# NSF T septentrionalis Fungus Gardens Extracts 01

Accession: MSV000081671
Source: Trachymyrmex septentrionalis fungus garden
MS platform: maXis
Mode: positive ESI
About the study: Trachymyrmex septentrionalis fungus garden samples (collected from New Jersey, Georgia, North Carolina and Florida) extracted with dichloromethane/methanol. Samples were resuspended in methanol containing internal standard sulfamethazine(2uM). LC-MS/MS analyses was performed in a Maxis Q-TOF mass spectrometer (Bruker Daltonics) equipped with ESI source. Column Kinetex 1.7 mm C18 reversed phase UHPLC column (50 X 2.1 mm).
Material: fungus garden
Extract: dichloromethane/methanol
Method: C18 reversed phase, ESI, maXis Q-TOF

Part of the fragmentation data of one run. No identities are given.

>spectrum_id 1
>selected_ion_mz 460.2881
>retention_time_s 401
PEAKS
457.2762=100
458.2778=38
443.2649=18
229.1431=13
244.1088=8
297.2042=7
207.0480=7
315.2044=6
460.2915=6
313.1624=5
201.0473=5
221.1293=5
204.0925=5
232.0786=5

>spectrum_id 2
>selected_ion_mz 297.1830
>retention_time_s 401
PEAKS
241.1193=100
219.1363=24
242.1206=20
193.1268=19
203.0868=18
215.9364=18
236.1153=15
176.1541=13
232.2195=11
196.1172=10
181.0549=9
234.1021=9
225.1537=8
297.1860=8

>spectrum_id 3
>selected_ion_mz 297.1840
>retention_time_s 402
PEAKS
241.1182=100
219.1372=42
297.1825=36
181.1008=16
197.0926=12
220.8822=12
257.1044=11
211.1575=11
275.1436=10
240.2717=10
194.1253=10
252.2684=9
282.0523=8
254.1372=8

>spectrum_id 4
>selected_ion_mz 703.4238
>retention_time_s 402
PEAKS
211.1330=100
229.1420=88
457.2835=17
339.1769=15
439.2687=15
329.2306=13
230.1456=12
193.1206=10
357.1914=10
212.1367=10
603.5266=9
349.2309=8
422.1976=7
358.1916=7

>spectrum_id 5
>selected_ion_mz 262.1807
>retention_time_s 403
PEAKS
262.1824=100
206.1107=19
178.1246=12
186.1038=8
191.1012=8
180.1371=7
247.0634=6
204.0995=6
246.1482=6
218.1139=6
215.0654=3
207.1130=3

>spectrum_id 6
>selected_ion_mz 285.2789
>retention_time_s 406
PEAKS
195.1166=100
196.1203=38
237.1628=35
214.1506=19
238.1662=16
161.0639=14
185.1310=13
194.1067=13
240.2665=11
267.0836=10
195.1979=10
265.0294=10
166.0729=8
242.1958=7

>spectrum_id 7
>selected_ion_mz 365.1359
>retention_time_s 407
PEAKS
365.1385=100
306.0434=19
231.1132=14
205.1109=14
334.1556=13
303.0917=13
245.1131=12
248.0101=12
243.1938=12
335.1598=11
245.1612=11
187.1568=10
245.1363=10
243.1038=10

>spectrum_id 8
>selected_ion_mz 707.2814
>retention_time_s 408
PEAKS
365.1349=100
413.1498=16
366.1353=13
248.1157=7
257.1223=5
285.1041=4
243.0968=4
355.2236=3
563.5029=3
615.7217=3
579.2891=3
451.1675=3
479.2614=3
247.1262=3

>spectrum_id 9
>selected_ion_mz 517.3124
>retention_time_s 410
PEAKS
211.1329=100
229.1431=44
339.1795=16
193.1219=15
212.1375=13
357.1939=8
230.1492=8
221.0793=7
247.1579=7
439.2620=6
321.1749=4
329.2333=4
480.2481=3
311.2137=3

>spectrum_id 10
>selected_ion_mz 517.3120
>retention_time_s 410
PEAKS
211.1332=100
229.1438=58
212.1375=16
339.1796=15
230.1442=11
221.0797=7
439.2714=6
321.1706=6
193.1259=6
287.1364=5
311.2217=5
253.0937=4
357.1832=4
329.2315=4

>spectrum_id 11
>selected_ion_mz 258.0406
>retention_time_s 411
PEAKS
218.9972=100
185.0170=94
203.0222=87
221.0351=69
179.9925=66
181.1019=63
227.1091=59
186.0096=51
167.0029=45
239.0726=41
243.9942=38
241.1035=23

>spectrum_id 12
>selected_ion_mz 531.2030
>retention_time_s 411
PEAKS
531.2017=100
495.2250=99
451.3312=46
496.2265=25
451.2214=23
413.1480=20
324.2296=15
452.3433=14
414.1499=12
303.1155=10
285.0973=10
352.2238=9
395.1385=9
267.0892=9

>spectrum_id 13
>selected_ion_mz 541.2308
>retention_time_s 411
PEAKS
541.2305=100
495.2308=33
479.2621=23
413.1551=16
480.2659=15
496.2344=11
481.2672=8
285.1028=7
259.0859=6
303.1144=5
385.1884=4
359.1507=4
445.7644=4
312.9554=4

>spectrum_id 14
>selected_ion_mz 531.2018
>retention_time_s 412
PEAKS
451.3316=100
531.2017=43
495.2233=37
324.2332=34
452.3393=27
352.2250=22
268.1688=20
451.2105=15
370.2380=15
413.1461=13
452.2176=13
285.1000=11
496.2400=10
307.2267=9

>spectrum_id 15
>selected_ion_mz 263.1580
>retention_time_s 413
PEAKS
263.1583=100
207.0935=65
208.0977=19
173.1851=5
203.1708=4
245.0925=4
249.0815=4
235.1193=4
217.0970=3
179.0928=3
189.0367=3
177.0473=3
205.0772=3
209.0902=2

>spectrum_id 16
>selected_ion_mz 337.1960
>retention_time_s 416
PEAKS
225.1040=100
318.1582=59
275.2326=54
268.1070=49
243.1115=46
335.2084=43
199.1189=41
256.2621=35
324.2035=35
312.2266=33
207.1435=29
224.1298=29
321.1909=26
222.0360=24

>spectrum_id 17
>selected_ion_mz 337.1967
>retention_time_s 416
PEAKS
268.1065=100
223.1136=94
225.1049=73
256.2650=47
310.3061=39
269.1127=27
324.1998=27
318.1646=26
335.1311=24
301.1603=23
257.2708=21
335.0534=19
270.1307=19
191.1441=18

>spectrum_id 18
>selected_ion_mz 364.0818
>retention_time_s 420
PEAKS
364.0814=100
260.0183=66
286.0349=35
183.0782=22
261.0201=15
166.9844=13
231.0779=10
287.0347=10
329.1309=9
203.0828=7
178.0789=6
362.1972=5
284.3028=5
185.1299=5

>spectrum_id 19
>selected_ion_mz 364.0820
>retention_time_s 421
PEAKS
364.0832=100
260.0175=53
286.0334=28
183.0793=18
261.0220=14
184.0903=9
287.0362=8
207.1161=8
231.0777=7
216.0855=5
270.0352=5
263.0213=5
167.9931=5
176.0992=4

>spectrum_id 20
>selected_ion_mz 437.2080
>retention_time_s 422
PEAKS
380.3159=100
297.0628=22
186.0059=21
265.2529=20
227.1937=19
381.3205=16
204.9805=15
336.1129=14
272.2209=13
279.0545=11
391.1802=11
319.1868=11
271.0970=10
353.1507=10

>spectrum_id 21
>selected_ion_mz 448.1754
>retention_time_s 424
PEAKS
404.1848=100
448.1793=32
405.1927=29
428.4243=26
232.0366=21
389.1876=18
393.1918=18
221.1748=17
280.2085=16
387.1859=16
381.2607=14
306.2076=14
406.1820=14
411.1583=14

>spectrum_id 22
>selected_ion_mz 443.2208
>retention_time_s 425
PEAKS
247.2066=100
210.0582=60
228.0678=49
382.2048=48
248.2207=19
211.0608=18
184.0410=18
229.0717=14
383.2072=13
191.1428=12
198.0577=10
273.0577=10
428.4167=10
438.1629=9

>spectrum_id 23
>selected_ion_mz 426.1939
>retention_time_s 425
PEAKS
210.0584=100
228.0705=40
184.0396=36
211.0712=31
237.1608=21
242.1234=20
209.1306=18
295.0456=18
424.2487=18
190.9247=18
249.1604=17
402.1632=17
324.3566=17
229.0697=16

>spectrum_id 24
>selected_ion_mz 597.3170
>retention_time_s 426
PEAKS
211.1332=100
595.3804=96
269.0932=92
277.0601=43
361.1181=34
353.1530=34
315.1103=28
335.1379=28
336.1403=27
351.1686=22
230.1542=22
270.0884=19
232.1301=18
317.1301=15

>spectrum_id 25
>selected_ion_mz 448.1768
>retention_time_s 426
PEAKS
404.1855=100
405.1885=22
448.1769=16
232.0427=13
248.2115=8
406.1838=7
428.4278=7
188.0447=6
384.1995=6
429.4240=6
233.0426=5
202.0245=5
195.1351=5
247.2104=5

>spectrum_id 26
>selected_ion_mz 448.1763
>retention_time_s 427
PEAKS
404.1868=100
405.1904=31
448.1768=17
232.0383=11
406.1888=6
428.4264=6
340.1462=4
179.0110=3
264.1642=3
386.2024=3
197.1350=3
350.1963=3
258.0777=3
266.1842=3

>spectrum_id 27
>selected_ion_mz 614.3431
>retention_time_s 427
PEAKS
211.1352=100
269.0898=96
229.1440=90
361.1141=55
319.2254=41
351.1702=36
335.1392=29
255.2323=23
277.0611=23
479.2225=21
230.1522=21
348.2450=21
404.1833=21
305.1096=20

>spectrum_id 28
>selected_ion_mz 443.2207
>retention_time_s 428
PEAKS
382.2047=100
210.0583=93
228.0696=71
383.2072=38
272.0595=27
184.0408=22
198.0578=18
229.0719=16
254.1760=16
331.1306=12
298.1111=10
211.0596=8
230.0693=8
384.2051=8

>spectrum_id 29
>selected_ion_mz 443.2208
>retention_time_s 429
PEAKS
210.0576=100
382.2031=92
228.0690=76
272.0585=39
383.2045=29
184.0439=23
331.1264=19
440.3718=14
275.0699=13
254.1696=12
272.0221=11
264.0270=8
255.1764=7
212.0555=7

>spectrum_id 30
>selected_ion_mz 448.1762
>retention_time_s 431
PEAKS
448.1756=100
404.1869=51
405.1941=11
232.0391=6
429.4240=4
428.4210=3
406.1843=3
362.0690=2
211.0612=2
407.2008=2
250.0573=1
211.0942=1
278.1428=1
263.2023=1
